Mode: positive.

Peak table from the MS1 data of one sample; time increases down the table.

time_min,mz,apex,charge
8.09,156.990,1.2e1,-
8.09,245.886,1.1e1,-
8.09,130.968,1.1e1,-
8.09,223.985,6.2e0,-
8.09,102.011,6.1e0,-
8.11,131.973,4.1e0,-
8.13,211.431,9.1e0,-
8.13,254.858,7.2e0,-
8.14,289.848,1.0e1,-
8.14,297.867,1.0e1,-
8.16,102.506,1.5e1,-
8.16,141.994,1.3e1,-
8.18,112.960,1.8e1,-
8.18,267.896,1.1e1,-
8.20,188.978,7.9e0,-
8.21,130.965,1.3e1,-
8.21,102.953,7.1e0,-
8.23,153.960,1.5e1,-
8.23,124.956,1.3e1,-
8.23,113.018,3.0e0,-
8.25,189.926,1.6e1,-
8.25,119.961,1.5e1,-
8.25,391.277,1.2e1,-
8.25,116.975,1.1e1,-
8.26,114.967,2.1e1,-
8.26,158.003,1.4e1,-
8.26,185.992,1.2e1,-
8.26,183.931,9.4e0,-
8.26,450.764,3.0e0,-
8.28,250.859,1.4e1,-
8.28,297.092,1.3e1,-
8.30,119.958,1.8e1,-
8.30,109.513,1.1e1,-
8.30,195.991,5.1e0,-
8.31,108.517,1.5e1,-
8.31,281.056,1.4e1,-
8.31,103.964,9.1e0,-
8.31,108.906,5.2e0,-
8.37,184.927,1.7e1,-
8.37,130.969,1.6e1,-
8.37,178.995,1.6e1,-
8.37,128.030,1.2e1,-
8.37,126.970,1.1e1,-
8.37,297.875,8.1e0,-
8.37,181.125,6.1e0,-
8.37,163.965,5.1e0,-
8.37,270.874,5.1e0,-
8.38,185.925,1.9e1,-
8.38,181.924,1.3e1,-
8.40,183.925,1.3e1,-
8.40,367.792,5.1e0,-
8.42,153.958,1.5e1,-
8.42,144.966,8.7e0,-
8.42,101.320,4.1e0,-
8.42,254.853,4.1e0,-
8.42,171.965,3.0e0,-
8.43,128.953,1.9e1,-
8.45,391.280,1.1e1,-
8.45,113.016,1.0e1,-
8.45,110.982,8.6e0,-
8.45,291.197,6.1e0,-
8.45,289.880,4.5e0,-
8.45,111.971,4.1e0,-
8.47,110.976,1.2e1,-
8.47,255.860,5.1e0,-
8.47,100.205,4.1e0,-
8.48,267.897,1.2e1,-
8.48,128.033,6.1e0,-
8.48,254.853,4.1e0,-
8.54,112.956,1.9e1,-
8.54,124.961,1.4e1,-
8.54,161.970,1.2e1,-
8.55,306.888,1.2e1,-
8.55,189.926,1.0e1,-
8.55,153.129,8.1e0,-
8.55,263.900,5.1e0,-
8.57,135.969,1.8e1,-
8.57,181.926,1.3e1,-
8.57,187.988,6.1e0,-
8.59,130.969,1.6e1,-
8.59,405.762,5.1e0,-
8.60,250.867,1.1e1,-
8.60,103.966,7.1e0,-
8.62,149.943,1.1e1,-
8.64,554.240,1.5e1,-
8.64,285.847,5.8e0,-
8.65,108.961,1.6e1,-
8.67,100.779,3.0e0,-
8.69,181.928,1.5e1,-
8.69,165.981,4.6e0,-
8.71,111.523,6.2e0,-
8.71,133.930,5.1e0,-
8.72,185.927,1.5e1,-
8.72,124.960,1.4e1,-
8.72,252.863,1.0e1,-
8.72,103.962,8.1e0,-
8.74,112.517,9.1e0,-
8.74,328.839,5.1e0,-
8.74,179.991,5.1e0,-
8.74,102.003,5.0e0,-
8.77,245.878,7.1e0,-
8.77,111.969,7.0e0,-
8.77,149.023,6.1e0,-
8.77,211.430,6.1e0,-
8.79,119.959,1.6e1,-
8.79,109.969,1.5e1,-
8.79,116.969,1.2e1,-
8.79,189.928,1.2e1,-
8.81,126.967,1.1e1,-
8.81,185.988,9.7e0,-
8.81,155.972,9.1e0,-
8.81,445.749,6.8e0,-
8.82,128.031,5.1e0,-
8.84,178.992,2.0e1,-
8.84,149.933,1.4e1,-
8.84,223.991,8.1e0,-
8.84,188.987,3.0e0,-
8.86,121.955,3.0e0,-
8.89,241.883,1.4e1,-
8.89,156.995,1.1e1,-
8.89,257.852,6.1e0,-
8.91,482.828,5.5e0,-
8.91,179.074,5.1e0,-
8.91,211.434,5.1e0,-
8.93,111.969,8.1e0,-
8.93,118.962,7.1e0,-
8.94,100.333,7.1e0,-
8.96,243.889,1.9e1,-
8.96,128.037,5.6e0,-
8.96,127.971,4.1e0,-
8.98,369.178,1.5e1,-
8.98,101.067,1.1e1,-
8.98,109.514,5.1e0,-
8.99,128.955,1.3e1,-
9.01,589.030,6.1e0,-
9.01,261.856,4.1e0,-
9.03,223.055,1.6e1,-
9.03,106.071,4.1e0,-
9.03,441.786,4.1e0,-
9.05,425.134,1.4e1,-
9.05,124.961,1.3e1,-
9.05,245.888,8.6e0,-
9.05,146.960,7.1e0,-
9.06,181.928,1.4e1,-
9.06,223.988,1.1e1,-
9.06,306.895,9.1e0,-
9.06,161.974,9.1e0,-
9.06,100.080,4.4e0,-
9.08,486.093,2.0e1,-
9.08,482.104,8.1e0,-
9.10,489.273,1.9e1,-
9.10,178.988,1.8e1,-
9.10,116.970,1.0e1,-
9.10,110.948,7.1e0,-
9.10,109.518,5.1e0,-
9.11,202.989,1.8e1,-
9.11,108.961,1.7e1,-
9.11,112.957,1.5e1,-
9.11,515.057,1.5e1,-
9.11,492.108,1.2e1,-
9.11,433.234,9.1e0,-
9.11,281.047,8.1e0,-
9.11,149.025,8.1e0,-
9.11,100.287,6.1e0,-
9.13,366.039,6.1e0,-
9.15,405.219,1.6e1,-
9.15,171.154,5.1e0,-
9.16,155.973,8.1e0,-
9.18,222.049,1.9e1,-
9.18,313.899,1.2e1,-
9.18,161.967,9.1e0,-
9.18,144.964,7.2e0,-
9.22,266.895,6.7e0,-
9.23,109.973,1.5e1,-
9.23,184.928,1.3e1,-
9.23,297.089,1.1e1,-
9.23,108.516,9.1e0,-
9.25,130.966,1.1e1,-
9.27,313.909,9.1e0,-
9.27,100.929,4.1e0,-
9.27,121.959,4.1e0,-
9.28,241.885,1.9e1,-
9.28,100.110,4.1e0,-
9.28,100.204,3.0e0,-
9.30,109.968,1.3e1,-
9.32,165.990,7.1e0,-
9.32,482.828,5.1e0,-
9.32,286.911,5.1e0,-
9.34,128.952,1.6e1,-
9.34,147.955,9.1e0,-
9.34,155.975,8.1e0,-
9.34,295.892,7.1e0,-
9.34,183.928,7.1e0,-
9.35,112.961,2.0e1,-
9.35,108.964,1.8e1,-
9.35,291.899,1.4e1,-
9.35,281.051,7.1e0,-
9.37,186.920,1.0e1,-
9.39,100.961,2.1e1,-
9.39,297.083,9.1e0,-
